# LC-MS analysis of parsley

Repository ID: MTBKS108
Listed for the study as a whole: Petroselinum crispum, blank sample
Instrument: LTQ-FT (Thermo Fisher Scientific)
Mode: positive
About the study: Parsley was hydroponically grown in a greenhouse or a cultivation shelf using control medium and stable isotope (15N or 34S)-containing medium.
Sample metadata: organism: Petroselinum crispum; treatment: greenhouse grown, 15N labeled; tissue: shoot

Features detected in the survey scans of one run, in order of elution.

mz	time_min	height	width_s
849.2448	53.08	7.5e4	20
783.2347	53.19	2.9e4	17
444.1499	53.26	5.6e4	20
724.4690	53.26	4.8e4	24
605.1140	53.26	3.0e4	22
183.0861	53.26	3.0e4	39
637.2439	53.26	2.6e4	33
451.2901	53.37	2.7e4	17
183.0859	53.52	2.8e4	49
768.4952	53.59	2.5e4	21
317.5796	53.63	4.3e4	11
393.2645	53.66	2.4e4	19
211.7243	53.69	3.2e4	15
442.2645	53.80	6.6e4	13
479.1548	53.84	4.1e4	17
415.2776	53.95	2.7e4	20
745.0938	54.06	4.3e4	7
805.2188	54.06	3.4e4	19
865.3490	54.06	2.7e4	17
623.2645	54.13	3.4e4	15
672.1924	54.16	5.2e4	15
797.1928	54.16	4.4e4	17
437.2908	54.20	2.6e4	24
269.0846	54.27	2.7e4	11
403.6160	54.31	5.4e4	13
598.2710	54.38	5.9e4	16
595.1451	54.38	3.3e4	14
183.0862	54.38	3.2e4	68
635.1972	54.41	8.2e4	14
801.2239	54.50	3.7e4	33
459.3037	54.50	2.5e4	20
665.1714	54.61	3.0e4	15
550.3223	54.68	3.6e4	13
526.2285	54.75	5.6e4	19
509.2019	54.75	4.7e4	17
208.3889	54.79	3.5e4	9
951.3506	54.79	2.7e4	35
312.5769	54.82	4.2e4	13
685.1766	54.89	6.9e4	15
537.2908	54.89	4.8e4	15
554.3173	54.89	4.1e4	15
837.2451	54.96	2.5e4	15
473.1442	55.00	2.5e4	19
1083.4279	55.04	8.5e4	30
183.0863	55.07	3.0e4	24
623.2642	55.11	5.3e4	17
563.1393	55.29	5.6e4	15
1005.2661	55.40	3.1e4	17
655.1660	55.51	1.1e5	15
951.3507	55.51	6.6e4	19
747.2507	55.61	6.9e4	14
471.1500	55.64	8.1e4	21
617.1700	55.64	3.5e4	21
183.0864	55.64	3.5e4	38
1192.3550	55.68	1.1e5	17
1175.3271	55.68	1.0e5	15
1011.2794	55.71	4.2e4	15
192.0605	55.71	3.1e4	11
654.0913	55.71	2.4e4	28
581.6308	55.75	3.0e4	21
847.2312	55.75	2.9e4	15
197.5484	55.75	2.8e4	19
526.2388	55.75	2.6e4	11
650.0562	55.75	2.6e4	49
279.5718	55.79	7.5e4	24
789.1890	55.79	6.7e4	19
186.3847	55.79	6.4e4	17
953.2370	55.79	5.9e4	19
576.1570	55.79	5.2e4	28
561.1606	55.79	2.4e4	24
413.1081	55.82	1.1e5	26
559.1316	55.82	8.6e4	26
288.0851	55.82	4.0e4	24
279.5758	55.82	3.6e4	26
192.0605	55.82	3.4e4	13
597.1013	55.86	3.4e4	28
581.1272	55.86	2.9e4	28
581.6385	55.93	2.5e4	15
1048.3096	55.97	4.8e4	15
418.2071	56.07	3.6e4	15
821.2505	56.07	3.0e4	15
496.3132	56.11	2.5e4	17
1169.4285	56.15	8.8e4	15
831.2349	56.22	2.9e4	17
518.3266	56.25	2.4e4	13
435.1281	56.29	2.9e4	6
151.0482	56.29	2.4e4	8
226.5690	56.32	5.6e4	9
205.7327	56.40	6.9e4	9
639.1698	56.40	4.8e4	25
644.1468	56.40	4.3e4	13
473.1531	56.40	2.5e4	19
317.1061	56.43	8.6e4	23
211.4085	56.43	8.4e4	23
317.1112	56.43	4.8e4	23
1250.3188	56.43	4.0e4	19
235.5741	56.43	3.2e4	13
157.0522	56.47	3.6e4	8
617.2045	56.47	3.0e4	21
581.6560	56.47	2.8e4	21
741.2261	56.47	2.6e4	15
634.1954	56.50	1.1e5	26
226.5715	56.50	9.5e4	23
308.5928	56.50	9.3e4	21
205.7328	56.50	7.8e4	12
923.2849	56.50	5.4e4	17
271.0809	56.50	4.9e4	21
1069.2656	56.50	4.2e4	17
183.0864	56.50	4.1e4	41
636.1613	56.50	3.6e4	19
471.1298	56.50	2.7e4	21
1297.4825	56.50	2.5e4	13
662.2460	56.50	2.5e4	23
649.2141	56.54	9.4e4	17
494.1666	56.54	7.3e4	21
581.6379	56.54	5.7e4	37
655.1439	56.54	5.7e4	25
271.0815	56.54	4.9e4	25
308.5977	56.54	4.7e4	21
1233.2933	56.54	4.5e4	17
480.4794	56.54	3.9e4	44
235.5746	56.54	3.9e4	21
644.1474	56.54	3.3e4	8
1251.3211	56.54	3.2e4	19
1357.4086	56.54	3.1e4	15
680.3010	56.54	2.9e4	10
887.2639	56.54	2.7e4	17
442.0475	56.54	2.5e4	15
435.1292	56.57	1.1e5	21
1106.3555	56.57	5.3e4	15
650.0673	56.57	4.3e4	39
613.9526	56.57	4.2e4	37
690.6953	56.57	3.9e4	17
736.7400	56.57	3.6e4	17
480.4881	56.57	3.1e4	26
850.0805	56.57	2.5e4	32
599.1769	56.57	2.3e4	17
526.2460	56.61	4.6e4	57
617.1528	56.61	2.7e4	23
634.1786	56.61	2.6e4	21
197.5479	56.64	3.6e4	8
683.1833	56.64	2.9e4	13
309.0970	56.68	1.3e5	22
490.1713	56.68	1.1e5	24
865.2422	56.68	6.1e4	12
519.1142	56.68	5.9e4	16
279.5709	56.68	3.0e4	10
1241.3214	56.71	3.9e4	8
183.0859	56.71	3.3e4	25
1209.2994	56.71	3.0e4	8
183.0856	56.71	2.5e4	48
1405.3697	56.71	2.4e4	12
1048.3117	56.74	8.8e4	17
186.3848	56.74	7.4e4	9
192.0606	56.74	5.4e4	9
137.7041	56.74	2.7e4	7
581.6446	56.77	5.2e4	32
526.2564	56.77	4.6e4	30
263.0692	56.77	4.0e4	7
613.9604	56.77	3.7e4	17
479.1554	56.77	3.2e4	19
736.7486	56.77	3.1e4	22
690.7037	56.77	3.0e4	19
409.3088	56.77	2.6e4	17
552.5614	56.77	2.5e4	17
395.0897	56.80	9.9e4	15
437.1275	56.80	7.1e4	32
581.6292	56.80	6.9e4	36
650.0528	56.80	6.1e4	36
1381.3170	56.80	4.4e4	30
1105.0782	56.80	3.3e4	40
703.1881	56.80	3.2e4	19
559.1176	56.80	3.2e4	32
413.0921	56.80	2.7e4	13
526.2382	56.83	6.1e4	38
613.9410	56.83	4.8e4	36
809.2052	56.83	4.6e4	26
480.4808	56.83	4.4e4	13
736.7222	56.83	4.4e4	32
552.5487	56.83	4.2e4	38
690.6788	56.83	4.1e4	32
953.1919	56.83	3.9e4	27
850.0602	56.83	3.1e4	25
442.0415	56.83	2.7e4	36
576.1867	56.83	2.4e4	34
192.0606	56.86	6.3e4	12
625.1412	56.86	6.1e4	27
279.5760	56.86	5.7e4	31
413.1011	56.86	5.4e4	31
560.1349	56.86	4.7e4	31
395.0832	56.86	3.8e4	29
935.2262	56.86	3.6e4	22
480.4979	56.86	2.8e4	24
1118.1741	56.86	2.4e4	27
377.0870	56.90	1.3e5	29
186.3848	56.90	9.3e4	10
1347.3293	56.90	9.2e4	25
643.1515	56.90	7.5e4	25
206.5535	56.90	4.4e4	23
577.1610	56.90	3.7e4	38
576.1416	56.90	3.4e4	34
558.6573	56.90	2.5e4	27
359.0763	56.90	2.5e4	14
618.1828	56.93	6.1e4	22
597.1018	56.93	5.9e4	42
263.0692	56.93	4.9e4	18
604.2036	56.93	3.9e4	29
394.6014	56.93	3.3e4	24
381.0703	56.93	2.7e4	36
1117.2216	56.97	1.1e5	27
789.1581	56.97	1.1e5	25
581.6110	56.97	6.1e4	8
288.0853	56.97	5.5e4	40
526.2205	56.97	5.3e4	12
650.0337	56.97	5.0e4	10
613.9215	56.97	4.5e4	14
690.6554	56.97	4.0e4	6
395.0805	56.97	3.9e4	19
288.0895	56.97	3.9e4	38
1117.1710	56.97	3.8e4	27
480.4637	56.97	3.4e4	12
1105.0425	56.97	3.4e4	16
552.5294	56.97	3.3e4	12
396.0945	56.97	2.7e4	30
409.2862	56.97	2.4e4	10
705.1826	56.97	2.4e4	19
576.1569	57.00	1.2e5	34
279.5719	57.00	1.1e5	27
607.1305	57.00	6.3e4	29
526.2297	57.00	5.6e4	6
394.5924	57.00	5.5e4	25
1185.2881	57.00	4.3e4	24
613.9328	57.00	4.2e4	8
372.4413	57.00	3.8e4	27
480.4711	57.00	3.8e4	16
183.0862	57.00	3.6e4	28
1155.2408	57.00	2.9e4	34
502.3144	57.00	2.6e4	23
409.2939	57.00	2.4e4	12
558.6380	57.03	6.3e4	27
771.1782	57.03	4.6e4	27
650.0537	57.03	4.4e4	12
581.1274	57.03	3.8e4	40
409.3001	57.03	2.8e4	46
650.0638	57.07	4.6e4	14
480.4855	57.07	3.2e4	10
865.1744	57.07	2.9e4	20
1139.2679	57.07	2.8e4	34
552.5575	57.07	2.8e4	55
519.1144	57.07	2.5e4	14
567.1510	57.10	3.6e4	32
197.5504	57.13	9.1e4	14
1134.2470	57.13	6.4e4	32
486.3279	57.13	2.8e4	18
586.1050	57.17	3.5e4	26
183.0864	57.17	3.5e4	10
865.6767	57.17	2.5e4	32
578.1188	57.20	2.6e4	23
721.1984	57.24	5.9e4	18
526.2120	57.24	2.8e4	33
634.2132	57.41	3.9e4	73
183.0860	57.41	3.1e4	43
1048.3093	57.44	2.7e4	21
309.0969	57.48	4.6e4	23
530.3535	57.51	3.3e4	19
1191.2834	57.55	5.9e4	22
183.0860	57.62	2.8e4	65
803.2176	57.66	5.8e4	20
574.3797	57.81	4.3e4	17
733.1973	57.81	3.3e4	17
857.2493	57.84	4.8e4	20
835.2655	57.99	5.2e4	15
618.4056	58.06	4.8e4	17
605.2537	58.13	6.1e4	19
183.0863	58.17	3.1e4	43
819.2706	58.27	3.2e4	17
662.4321	58.31	3.3e4	15
650.4319	58.31	2.4e4	19
493.2382	58.42	1.2e5	15
470.2315	58.42	5.9e4	13
309.0968	58.45	1.0e5	21
652.1588	58.45	5.9e4	11
473.1442	58.49	3.4e4	19
420.2228	58.52	3.8e4	17
694.4585	58.52	2.8e4	19
667.2905	58.56	4.6e4	17
367.6056	58.59	3.1e4	11
738.4850	58.66	2.6e4	20
859.2655	58.74	3.6e4	18
400.2722	58.81	2.8e4	15
782.5106	58.81	2.4e4	18
183.0863	58.96	3.3e4	274
422.2853	58.96	2.9e4	18
444.2984	59.07	3.3e4	17
617.1862	59.10	5.0e4	22
634.2128	59.14	1.2e5	22
453.1390	59.14	3.7e4	24
471.1495	59.14	2.9e4	22
801.2229	59.18	1.0e5	15
781.1971	59.18	3.7e4	18
952.3606	59.18	2.4e4	15
466.3114	59.21	3.1e4	18
488.3247	59.29	2.7e4	18
735.2126	59.32	1.1e5	20
765.2231	59.47	2.6e4	18
983.3177	59.69	7.4e4	15
436.1237	59.73	2.8e4	24
1134.3081	59.77	3.9e4	94
1117.2829	59.77	3.3e4	89
413.1077	59.77	2.8e4	29
395.0971	59.80	8.7e4	29
309.1331	60.02	2.9e4	24
703.1866	60.29	3.5e4	43
1048.3076	60.29	2.8e4	51
649.2796	60.51	7.6e4	16
953.2350	60.73	2.8e4	45
745.0933	60.85	4.2e4	16
653.1497	61.07	3.7e4	16
867.2332	61.07	2.6e4	32
183.0865	61.49	2.7e4	17
828.4217	61.80	2.6e4	14
750.0722	62.36	5.8e4	9
651.1371	62.36	2.5e4	14
1125.0831	62.44	3.6e4	108
1125.5834	62.57	2.9e4	118
1124.8335	62.65	2.8e4	122
244.1907	62.69	5.7e4	17
1340.6715	63.15	2.8e4	71
1037.5017	63.31	5.9e4	25
1340.3379	63.40	2.8e4	57
183.0864	63.96	2.8e4	16
1007.4899	64.22	4.9e4	34
183.0863	64.22	3.3e4	214
745.0934	64.26	6.1e4	11
705.1813	64.29	2.5e4	27
183.0864	64.45	2.5e4	17
537.2643	65.42	4.7e4	27
666.3691	65.46	8.5e4	16
649.3425	65.46	3.8e4	18
929.4448	66.03	2.8e4	14
319.2971	66.37	7.0e4	14
1019.4904	66.41	4.5e4	27
183.0857	66.75	3.0e4	110
931.4737	67.06	2.4e4	14
822.4478	67.14	2.5e4	52
991.4954	67.69	3.0e4	19
666.3908	68.04	2.5e4	16
622.3646	68.08	3.2e4	20
578.3385	68.08	2.7e4	20
490.2860	68.15	7.2e4	18
534.3122	68.15	3.0e4	20
446.2597	68.19	6.3e4	21
402.2335	68.35	3.3e4	22
1012.0070	68.61	2.5e4	28
183.0863	68.74	3.4e4	203
957.4900	69.29	3.8e4	16
632.3638	69.93	3.3e4	48
1103.7822	70.17	3.2e4	23
553.2489	70.28	1.2e5	18
228.1957	70.28	1.0e5	14
228.1957	70.46	1.3e5	19
957.4900	70.53	3.1e4	15
651.3216	70.67	3.1e4	15
228.1958	70.74	3.7e4	17
587.2426	71.20	4.7e4	19
183.0861	71.42	3.0e4	44
217.0494	71.52	3.1e4	6
183.0860	71.94	2.7e4	20
581.6053	71.94	2.4e4	24
581.6224	71.97	2.6e4	8
526.2301	71.97	2.6e4	8
650.0464	71.97	2.5e4	6
659.3630	72.00	5.5e4	18
353.2683	72.00	4.1e4	16
497.3104	72.00	4.0e4	16
217.0495	72.42	4.8e4	15
425.1359	72.92	5.6e4	30
183.0863	72.92	3.3e4	47
209.0808	72.92	2.6e4	15
615.4041	73.03	4.8e4	25
249.2060	73.03	4.4e4	33
266.2325	73.06	4.9e4	41
183.0863	73.16	3.0e4	22
325.2371	73.23	9.5e4	18
487.2898	73.23	7.5e4	20
525.2459	73.23	3.9e4	23
990.5989	73.23	2.7e4	14
491.3000	73.23	2.6e4	16
651.1551	73.30	9.7e4	14
255.0920	73.33	3.5e4	8
509.2718	73.33	3.4e4	26
183.0856	73.33	3.2e4	22
1381.2896	73.36	4.5e4	16
581.6279	73.36	4.4e4	8
650.0530	73.36	4.2e4	8
526.2360	73.36	4.0e4	10
736.7237	73.36	2.9e4	8
526.2170	73.36	2.9e4	14
253.0788	73.36	2.7e4	8
480.4649	73.36	2.6e4	24
